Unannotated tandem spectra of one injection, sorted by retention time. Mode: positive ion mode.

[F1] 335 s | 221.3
LARGE (15-100%) | 196.6 / 202.0 / 221.3
SMALL (0-15%) | 66.2 / 73.6 / 83.0 / 87.4 / 87.4 / 87.4 / 87.4 / 140.4 / 152.4 / 182.8 / 183.5 / 185.0 / 189.1 / 196.6 / 196.6 / 196.7 / 196.7 / 196.7 / 196.8 / 202.0 / 202.0 / 202.1 / 202.9

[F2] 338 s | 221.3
LARGE (15-100%) | 196.6 / 202.0 / 202.1 / 221.3
SMALL (0-15%) | 62.0 / 64.0 / 68.8 / 69.6 / 73.6 / 73.6 / 78.7 / 83.0 / 86.0 / 87.4 / 92.8 / 98.1 / 125.1 / 126.7 / 137.7 / 138.0 / 146.0 / 160.1 / 183.2 / 196.5 / 196.5 / 196.6 / 196.7 / 196.7 / 196.7 / 202.0

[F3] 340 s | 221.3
LARGE (15-100%) | 196.6 / 202.0 / 202.0 / 221.3
SMALL (0-15%) | 55.4 / 55.6 / 56.2 / 63.0 / 70.0 / 73.6 / 83.0 / 83.8 / 87.4 / 87.4 / 87.4 / 96.9 / 131.0 / 131.9 / 140.3 / 157.2 / 183.5 / 196.5 / 196.5 / 196.6 / 196.7 / 196.7 / 196.8 / 202.1 / 221.2

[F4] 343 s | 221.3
LARGE (15-100%) | 73.6 / 196.6 / 202.0 / 202.0 / 202.1 / 221.3
SMALL (0-15%) | 67.0 / 74.0 / 83.0 / 87.4 / 108.1 / 163.1 / 167.9 / 183.4 / 190.3 / 195.9 / 196.6 / 196.7 / 200.7

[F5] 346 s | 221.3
LARGE (15-100%) | 196.6 / 202.0 / 221.3
SMALL (0-15%) | 58.7 / 63.9 / 73.6 / 83.0 / 87.4 / 104.1 / 167.4 / 196.5 / 196.7

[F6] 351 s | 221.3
LARGE (15-100%) | 73.6 / 196.6 / 202.0 / 202.1 / 221.3
SMALL (0-15%) | 53.0 / 53.0 / 66.9 / 68.5 / 83.0 / 87.4 / 87.4 / 87.4 / 94.6 / 104.6 / 121.3 / 129.2 / 140.3 / 153.2 / 183.5 / 196.6 / 196.6 / 196.7 / 196.7 / 202.0

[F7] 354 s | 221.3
LARGE (15-100%) | 196.6 / 202.0 / 202.1 / 221.3
SMALL (0-15%) | 55.6 / 65.1 / 73.6 / 73.6 / 82.1 / 83.0 / 85.0 / 85.9 / 87.4 / 87.4 / 87.4 / 139.8 / 145.1 / 161.8 / 183.2 / 186.4 / 196.5 / 196.6 / 196.6 / 196.7 / 196.7 / 199.7 / 202.0 / 202.2 / 217.0

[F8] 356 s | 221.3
LARGE (15-100%) | 196.6 / 202.0 / 221.3
SMALL (0-15%) | 52.0 / 52.7 / 73.6 / 83.0 / 87.0 / 87.4 / 140.4 / 149.2 / 157.0 / 183.2 / 196.5 / 196.7 / 202.0 / 210.1

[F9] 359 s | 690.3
LARGE (15-100%) | 196.6 / 202.0 / 202.1 / 221.3 / 294.4 / 332.1
SMALL (0-15%) | 196.5 / 196.6 / 196.7 / 196.7 / 202.0 / 271.2 / 294.3 / 294.3 / 294.4 / 294.4 / 490.2 / 559.5 / 561.0 / 561.8 / 562.1 / 572.2

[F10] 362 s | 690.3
LARGE (15-100%) | 196.6 / 202.0 / 221.3 / 294.3 / 332.0
SMALL (0-15%) | 196.5 / 196.5 / 196.6 / 196.7 / 196.7 / 202.0 / 202.1 / 294.3 / 294.3 / 359.4 / 364.4 / 490.2 / 544.2 / 561.0 / 561.8 / 572.2

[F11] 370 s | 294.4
LARGE (15-100%) | 73.6 / 196.6 / 202.0 / 221.3 / 294.3
SMALL (0-15%) | 83.0 / 87.4 / 183.5 / 196.5 / 196.7

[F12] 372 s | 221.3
LARGE (15-100%) | 73.6 / 196.6 / 202.0 / 202.1 / 221.3
SMALL (0-15%) | 53.0 / 61.0 / 61.1 / 67.8 / 69.6 / 72.3 / 73.6 / 75.5 / 80.6 / 83.0 / 87.4 / 103.2 / 104.1 / 116.9 / 187.1 / 187.8 / 196.5 / 196.5 / 196.6 / 196.7 / 196.7 / 196.8 / 202.0 / 202.0 / 206.1 / 221.2

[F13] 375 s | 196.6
LARGE (15-100%) | 55.3 / 73.6 / 83.0 / 87.4 / 196.5 / 196.6 / 196.6 / 196.7 / 196.7
SMALL (0-15%) | 56.8 / 62.0 / 71.3 / 76.0 / 78.5 / 82.7 / 87.4 / 97.0 / 101.0 / 122.1 / 143.7 / 158.1 / 183.5 / 196.7

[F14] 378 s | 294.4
LARGE (15-100%) | 196.6 / 202.0 / 202.0 / 221.3 / 294.4
SMALL (0-15%) | 73.6 / 83.0 / 87.4 / 196.5 / 196.5 / 196.6 / 196.7 / 196.7 / 202.1 / 294.3

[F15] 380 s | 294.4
LARGE (15-100%) | 196.6 / 201.9 / 202.0 / 221.3 / 294.4
SMALL (0-15%) | 83.0 / 87.4 / 87.4 / 183.4 / 196.5 / 196.6 / 196.7 / 196.7 / 202.1 / 221.2 / 294.3 / 294.3 / 294.4

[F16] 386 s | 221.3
LARGE (15-100%) | 73.6 / 196.6 / 202.0 / 202.0 / 202.1 / 221.3
SMALL (0-15%) | 57.0 / 61.0 / 61.4 / 61.6 / 73.6 / 73.6 / 73.6 / 83.0 / 87.4 / 87.4 / 87.4 / 89.9 / 96.1 / 107.9 / 140.4 / 164.5 / 189.9 / 195.9 / 196.5 / 196.6 / 196.7 / 196.8 / 201.9 / 202.4 / 217.8

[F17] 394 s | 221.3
LARGE (15-100%) | 73.6 / 196.6 / 202.0 / 202.0 / 202.1 / 221.3
SMALL (0-15%) | 58.1 / 61.6 / 72.5 / 75.9 / 77.8 / 83.0 / 84.4 / 87.4 / 87.4 / 89.9 / 104.9 / 183.1 / 183.4 / 183.4 / 196.6 / 196.6 / 196.7 / 196.7 / 196.7 / 196.7 / 196.8 / 201.9

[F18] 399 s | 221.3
LARGE (15-100%) | 73.6 / 196.6 / 202.0 / 202.0 / 202.1 / 221.3
SMALL (0-15%) | 60.0 / 64.7 / 66.0 / 69.0 / 70.3 / 72.1 / 73.6 / 83.0 / 87.4 / 87.4 / 87.4 / 93.1 / 98.0 / 169.4 / 196.5 / 196.6 / 196.6 / 196.7 / 196.7 / 196.7 / 196.8 / 200.7 / 202.2

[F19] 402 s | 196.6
LARGE (15-100%) | 55.3 / 73.6 / 87.4 / 196.6 / 196.6 / 196.6 / 196.7
SMALL (0-15%) | 63.0 / 73.6 / 73.6 / 83.0 / 87.4 / 87.4 / 89.9 / 148.9 / 158.9 / 173.8 / 178.0 / 182.7 / 183.2 / 183.4 / 183.4 / 187.8 / 196.7 / 196.7

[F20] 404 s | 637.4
LARGE (15-100%) | 196.6 / 201.1 / 202.0 / 221.3 / 294.3 / 319.2 / 319.2 / 332.0
SMALL (0-15%) | 183.4 / 196.5 / 196.6 / 196.6 / 196.7 / 196.7 / 202.0 / 202.1 / 294.4 / 312.2 / 359.6 / 364.5 / 401.2 / 408.7 / 437.3 / 519.3 / 559.7 / 560.9 / 561.3 / 561.7 / 637.7

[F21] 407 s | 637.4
LARGE (15-100%) | 196.6 / 202.0 / 202.0 / 202.1 / 221.3 / 294.3 / 319.2 / 319.2 / 332.0
SMALL (0-15%) | 183.4 / 196.6 / 196.6 / 196.7 / 196.7 / 201.1 / 221.2 / 221.3 / 294.3 / 294.4 / 359.4 / 359.6 / 364.5 / 401.2 / 437.3 / 445.8 / 519.3 / 559.7 / 560.9 / 561.7 / 562.0

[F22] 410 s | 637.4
LARGE (15-100%) | 196.6 / 202.0 / 202.0 / 202.1 / 221.3 / 294.3 / 332.0
SMALL (0-15%) | 196.5 / 196.6 / 196.6 / 196.7 / 196.7 / 202.2 / 294.3 / 294.4 / 312.2 / 359.0 / 359.4 / 359.6 / 365.9 / 514.9 / 559.3 / 560.9 / 561.7

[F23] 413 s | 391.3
LARGE (15-100%) | 149.0 / 196.6 / 202.0 / 221.2 / 294.4 / 332.0
SMALL (0-15%) | 183.2 / 196.5 / 196.5 / 196.6 / 196.6 / 196.7 / 196.7 / 202.0 / 202.1 / 294.3 / 359.6 / 364.4

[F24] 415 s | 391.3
LARGE (15-100%) | 149.0 / 196.6 / 202.0 / 202.0 / 221.2 / 294.3 / 332.0
SMALL (0-15%) | 167.0 / 196.6 / 196.6 / 196.7 / 196.7 / 196.8 / 202.1 / 312.2 / 359.6 / 364.5

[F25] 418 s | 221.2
LARGE (15-100%) | 196.6 / 202.0 / 221.2
SMALL (0-15%) | 69.8 / 73.6 / 73.6 / 83.0 / 83.0 / 87.4 / 87.4 / 95.4 / 124.4 / 135.2 / 182.0 / 183.4 / 185.1 / 191.0 / 196.5 / 196.6 / 196.6 / 196.7 / 196.7 / 202.0 / 202.1 / 212.6

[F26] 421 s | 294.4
LARGE (15-100%) | 196.6 / 202.0 / 221.2 / 294.4
SMALL (0-15%) | 73.6 / 83.0 / 87.4 / 196.5 / 196.7 / 221.2 / 221.3

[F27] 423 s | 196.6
LARGE (15-100%) | 55.3 / 73.6 / 83.0 / 87.4 / 196.6 / 196.6 / 196.6 / 196.7
SMALL (0-15%) | 52.9 / 53.1 / 58.7 / 63.0 / 75.7 / 75.9 / 87.4 / 89.9 / 93.0 / 170.7 / 183.4 / 189.0 / 190.1 / 196.5 / 196.7 / 196.7 / 196.8

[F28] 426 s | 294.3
LARGE (15-100%) | 196.6 / 202.0 / 202.0 / 202.1 / 221.2 / 294.3
SMALL (0-15%) | 73.6 / 73.6 / 83.0 / 87.4 / 87.4 / 128.1 / 196.6 / 196.6 / 196.7 / 196.7 / 202.0 / 202.1 / 202.2 / 221.3 / 294.3

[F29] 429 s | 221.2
LARGE (15-100%) | 73.6 / 196.6 / 202.0 / 202.0 / 202.1 / 221.2
SMALL (0-15%) | 73.6 / 73.6 / 75.6 / 83.0 / 87.4 / 87.4 / 87.4 / 101.4 / 129.3 / 138.0 / 139.0 / 147.7 / 183.2 / 196.6 / 196.6 / 196.6 / 196.7 / 196.7 / 201.2 / 202.0

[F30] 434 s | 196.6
LARGE (15-100%) | 55.3 / 73.6 / 83.0 / 87.4 / 196.6 / 196.6 / 196.7
SMALL (0-15%) | 58.1 / 183.5

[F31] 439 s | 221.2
LARGE (15-100%) | 196.6 / 202.0 / 221.2
SMALL (0-15%) | 65.1 / 65.6 / 72.9 / 73.6 / 76.9 / 83.0 / 85.8 / 87.4 / 89.9 / 103.1 / 146.0 / 182.7 / 196.6 / 196.7 / 215.2

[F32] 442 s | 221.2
LARGE (15-100%) | 196.6 / 202.0 / 221.2
SMALL (0-15%) | 73.6 / 83.0 / 87.4 / 90.3 / 124.2 / 145.9 / 183.4 / 190.7 / 196.6 / 196.7 / 197.9

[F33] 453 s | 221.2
LARGE (15-100%) | 196.6 / 202.0 / 202.0 / 221.2
SMALL (0-15%) | 55.2 / 55.5 / 59.1 / 63.9 / 64.2 / 71.2 / 73.6 / 73.6 / 73.6 / 83.0 / 87.4 / 87.4 / 121.3 / 128.8 / 129.0 / 145.2 / 182.8 / 196.5 / 196.6 / 196.6 / 196.7 / 196.7 / 202.0 / 202.1 / 212.8

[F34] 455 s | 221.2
LARGE (15-100%) | 73.6 / 196.6 / 202.0 / 221.2
SMALL (0-15%) | 54.1 / 83.0 / 87.4 / 132.9 / 150.0 / 153.0 / 160.0 / 174.8 / 183.4 / 189.0 / 196.6 / 196.7

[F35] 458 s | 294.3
LARGE (15-100%) | 196.6 / 202.0 / 221.2 / 294.3
SMALL (0-15%) | 73.6 / 83.0 / 87.4 / 183.4 / 196.6 / 196.7 / 202.0

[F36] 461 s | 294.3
LARGE (15-100%) | 73.6 / 196.6 / 202.0 / 221.2 / 294.3
SMALL (0-15%) | 83.0 / 87.4 / 183.4 / 196.6 / 196.7

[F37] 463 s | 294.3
LARGE (15-100%) | 73.6 / 196.6 / 202.0 / 202.0 / 221.2 / 294.3
SMALL (0-15%) | 83.0 / 87.4 / 87.4 / 183.4 / 183.4 / 183.5 / 196.6 / 196.6 / 196.7 / 196.7 / 202.0 / 202.1 / 294.4

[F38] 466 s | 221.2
LARGE (15-100%) | 196.6 / 202.0 / 221.2
SMALL (0-15%) | 63.0 / 73.6 / 78.1 / 80.8 / 83.0 / 87.4 / 93.8 / 117.0 / 131.9 / 147.9 / 183.4 / 196.6 / 196.7 / 202.0 / 203.1

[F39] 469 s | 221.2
LARGE (15-100%) | 73.6 / 196.6 / 202.0 / 221.2
SMALL (0-15%) | 83.0 / 87.4 / 99.6 / 119.1 / 138.0 / 154.1 / 165.9 / 183.4 / 196.6 / 196.7

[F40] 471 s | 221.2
LARGE (15-100%) | 196.6 / 202.0 / 221.2
SMALL (0-15%) | 73.6 / 83.0 / 87.4 / 111.0 / 140.3 / 152.9 / 167.3 / 183.4 / 196.6

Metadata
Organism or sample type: Streptomyces sp.
Study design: Mass spectrometry data of legonoxamine A, a hydroxamate siderophore from Streptomyces sp. MA37, deposited for GNPS.
Run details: method: HR-ESI-MS; material: legonoxamine A (hydroxamate siderophore); strain: MA37
Dataset: Legonoxamine A siderophore
Repository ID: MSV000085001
